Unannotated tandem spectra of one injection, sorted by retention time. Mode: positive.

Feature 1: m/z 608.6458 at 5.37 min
110.0724 999
129.1032 935
156.0784 919
157.0797 188
173.1314 390
201.1260 210
213.0904 272
215.1396 191
232.1118 212
267.1112 547
271.1097 248
312.1584 168
328.1306 283
380.1942 182
439.1631 231
457.1740 369
467.2291 351
596.2736 530

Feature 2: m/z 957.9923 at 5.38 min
104.0533 312
110.0723 389
120.0827 378
129.1040 885
136.0767 999
141.1031 437
145.0999 232
166.0883 250
167.0849 234
169.0975 312
169.1358 279
177.0323 284
216.0984 332
228.1361 336
230.1146 377
329.1504 336
344.1995 233
485.2473 254

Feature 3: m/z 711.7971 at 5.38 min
104.0543 130
110.0728 212
120.0821 619
129.1032 999
136.0765 286
155.0844 114
159.0938 185
186.1261 119
187.1451 205
215.1432 131
229.1226 106
233.1674 142
240.1360 154
244.0970 111
260.1084 223
300.1227 169
358.1569 114
401.1728 116

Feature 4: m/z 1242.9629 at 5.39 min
104.0526 197
129.1017 215
216.0984 150
230.1128 106
256.1280 187
292.0786 304
305.0984 371
339.1659 167
357.1770 213
408.1075 288
431.1399 311
465.1293 999
466.1309 212
467.1250 206
467.2254 123
485.2348 342
536.1651 471
537.1670 149

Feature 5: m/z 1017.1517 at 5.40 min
104.0525 472
110.0712 304
120.0805 171
129.1021 576
136.0751 390
157.0965 180
230.1128 254
256.1292 188
258.0890 183
292.0781 402
305.0990 454
329.1489 170
357.1740 185
408.1069 298
431.1404 405
465.1288 999
485.2343 244
536.1671 445

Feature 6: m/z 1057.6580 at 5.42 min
110.0705 155
120.0800 151
129.1017 541
143.1171 182
173.1272 181
228.1324 124
358.1706 227
414.2339 154
471.2539 175
513.2991 171
593.3151 999
593.8180 612
594.3192 240
616.3081 161
691.3790 269
691.8792 248
715.3771 184
828.4609 136

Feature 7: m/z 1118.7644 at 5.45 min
104.0529 251
129.1016 198
136.0746 240
238.1201 200
256.1289 168
292.0784 362
305.0973 500
329.1498 227
339.1631 255
357.1788 238
363.1151 165
408.1061 337
431.1392 326
465.1290 999
466.1325 185
467.1263 212
485.2347 252
536.1634 310

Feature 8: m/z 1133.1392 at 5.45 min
101.0691 193
110.0705 295
120.0806 190
129.1019 999
143.1181 326
173.1283 231
228.1370 207
358.1712 243
414.2345 229
513.3006 308
593.3154 745
593.8190 571
594.3166 359
691.3774 257
691.8765 212
715.3792 210
784.4133 210
828.4707 183

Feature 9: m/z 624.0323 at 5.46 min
477.9887 46
540.0053 110
558.0153 47
622.0297 999

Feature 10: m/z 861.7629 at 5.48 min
110.0701 700
120.0800 973
129.1016 685
136.0756 709
147.1122 290
166.0862 272
181.1029 235
209.1003 496
230.1497 287
248.1606 502
266.1217 307
337.1970 728
365.1927 709
408.2367 307
436.2280 488
446.2607 725
465.1297 317
861.7642 999

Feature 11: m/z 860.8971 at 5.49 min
104.0527 277
110.0714 837
120.0804 835
129.1017 825
136.0750 999
147.1126 313
157.0972 246
166.0861 355
181.1030 270
209.1027 334
248.1597 536
266.1235 248
292.0778 296
337.1987 565
365.1924 592
408.2332 322
436.2307 442
446.2612 775

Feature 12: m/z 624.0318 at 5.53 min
477.9888 55
540.0052 125
558.0156 41
622.0293 999

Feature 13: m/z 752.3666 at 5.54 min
110.0709 205
120.0790 663
129.1014 818
130.0648 273
136.0751 999
153.1010 238
159.0914 382
172.1057 206
173.0913 196
186.1226 370
201.1230 227
217.0786 232
227.1016 213
261.1574 190
270.1112 210
321.1270 249
435.2050 237
472.2431 195

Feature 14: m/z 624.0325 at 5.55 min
477.9893 54
540.0057 121
622.0295 999

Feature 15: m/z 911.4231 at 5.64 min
102.0533 318
120.0787 479
129.1015 999
136.0753 721
141.0966 300
159.0874 348
172.0590 529
183.1478 298
226.1197 366
259.0919 859
301.1022 677
430.1428 968
431.1464 614
543.2294 788
582.2370 339
614.2657 461
615.2652 492
685.3021 607

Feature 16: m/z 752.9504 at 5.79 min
102.0532 290
110.0684 367
120.0807 737
129.1025 999
136.0743 249
139.0835 255
157.0990 290
159.0888 325
160.0960 278
173.1280 274
185.0885 260
195.1104 264
197.1644 264
201.1229 259
227.0950 251
235.1113 272
241.1384 280
370.2082 257

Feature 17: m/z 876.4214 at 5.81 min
110.0708 338
120.0788 314
127.0857 294
129.1013 999
130.0651 271
136.0745 412
159.0906 329
169.0992 287
187.0801 269
201.1191 320
211.1464 271
213.0838 329
226.1209 309
227.0656 334
230.1125 267
244.0956 287
270.1401 327
412.2300 371

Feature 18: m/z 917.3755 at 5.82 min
120.0792 516
129.1014 999
136.0739 389
159.0918 388
172.1127 205
197.1282 219
213.1565 211
216.1091 200
226.1181 232
229.1220 199
230.1178 222
235.1074 271
244.1028 420
245.1301 211
263.1007 391
272.1778 236
496.2729 210
529.1889 195

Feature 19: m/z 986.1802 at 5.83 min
120.0811 432
129.1014 999
169.0951 382
199.1024 225
214.1190 277
216.1325 270
217.1358 302
229.1169 277
230.1521 302
242.1530 302
248.1250 255
296.1534 272
470.2427 242
568.2599 227
577.7890 255
622.0190 255
643.8682 227
791.8858 250

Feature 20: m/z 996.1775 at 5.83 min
120.0805 999
129.1010 866
136.0755 316
159.0750 274
185.0909 222
199.1058 291
209.0937 322
211.1408 233
226.1199 371
226.1536 256
228.1030 253
240.1331 296
284.1191 223
315.1639 703
583.2627 227
600.2970 332
643.3632 308
643.8533 382

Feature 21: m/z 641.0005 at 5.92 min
120.0808 634
129.1024 227
136.0747 242
141.0975 231
159.0908 254
177.0273 206
209.0872 213
213.0860 193
226.1500 204
229.1179 202
231.1272 224
240.1318 204
241.1451 190
297.1212 188
352.1598 174
480.7387 195
602.0192 999
603.0250 211

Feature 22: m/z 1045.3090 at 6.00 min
104.0527 222
120.0800 831
129.1008 999
130.0628 230
132.0785 206
136.0756 517
137.0763 212
159.0909 579
173.0590 235
173.0895 241
187.1418 324
213.1634 247
215.1425 216
262.1385 241
273.1119 208
283.1486 208
299.1354 212
302.0962 251

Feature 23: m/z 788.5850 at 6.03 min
102.0544 258
104.0517 230
110.0711 280
120.0798 999
129.1022 828
132.0795 249
136.0749 459
159.0908 500
167.0805 196
170.0597 224
181.0951 241
183.1498 216
185.0909 198
199.1057 262
244.1313 196
272.1223 250
275.2073 200
302.0990 196

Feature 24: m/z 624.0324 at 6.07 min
477.9884 51
540.0052 107
558.0154 41
622.0295 999

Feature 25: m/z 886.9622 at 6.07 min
104.0525 227
110.0695 317
120.0796 596
129.1019 839
136.0732 999
159.0914 435
186.0875 291
197.1292 271
199.1783 413
201.1219 274
212.1033 230
213.0802 356
227.1099 268
227.1746 328
243.1384 268
284.1395 218
314.1403 301
648.3591 224

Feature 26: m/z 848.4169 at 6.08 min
102.0554 266
110.0706 288
120.0797 727
129.1024 999
136.0754 724
155.1163 248
159.0927 508
187.1117 362
197.1274 279
200.1369 279
201.0888 272
204.0884 288
217.1355 413
226.1176 255
258.1451 245
263.1054 232
285.1551 256
286.1404 232

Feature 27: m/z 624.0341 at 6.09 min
393.9696 41
477.9884 64
540.0059 123
558.0148 45
622.0295 999

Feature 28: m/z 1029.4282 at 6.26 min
104.0513 211
110.0701 267
120.0793 999
153.1005 220
159.0894 201
191.1172 224
199.0684 197
201.0664 182
201.1041 269
217.0774 289
229.0979 393
270.1069 186
272.1016 281
341.1413 306
376.1635 442
489.2458 190
763.9017 200
898.4492 179

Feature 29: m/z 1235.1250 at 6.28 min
120.0806 857
153.1012 364
159.0890 430
186.1250 224
191.1178 195
201.1050 692
229.1005 999
272.1065 294
331.1349 192
341.1447 519
376.1686 836
377.1723 203
382.1346 248
454.2310 307
461.2548 257
489.2504 504
830.0896 196
972.4938 209

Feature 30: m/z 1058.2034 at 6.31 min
110.0713 241
120.0795 399
129.1021 999
136.0740 188
173.1282 193
197.1251 204
201.1185 167
231.1717 167
244.1385 214
261.1454 154
411.1876 752
429.1987 259
430.1969 158
524.2659 291
525.2826 204
613.3169 166
1015.5110 202
1016.0264 210

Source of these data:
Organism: Homo sapiens
Instrument: maXis
Preparation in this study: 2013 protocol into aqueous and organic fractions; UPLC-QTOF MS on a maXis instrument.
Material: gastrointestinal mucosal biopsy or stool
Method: aqueous extract, maXis
Project: Human dataset
Tags: Human, Gastrointestinal tract
Accession: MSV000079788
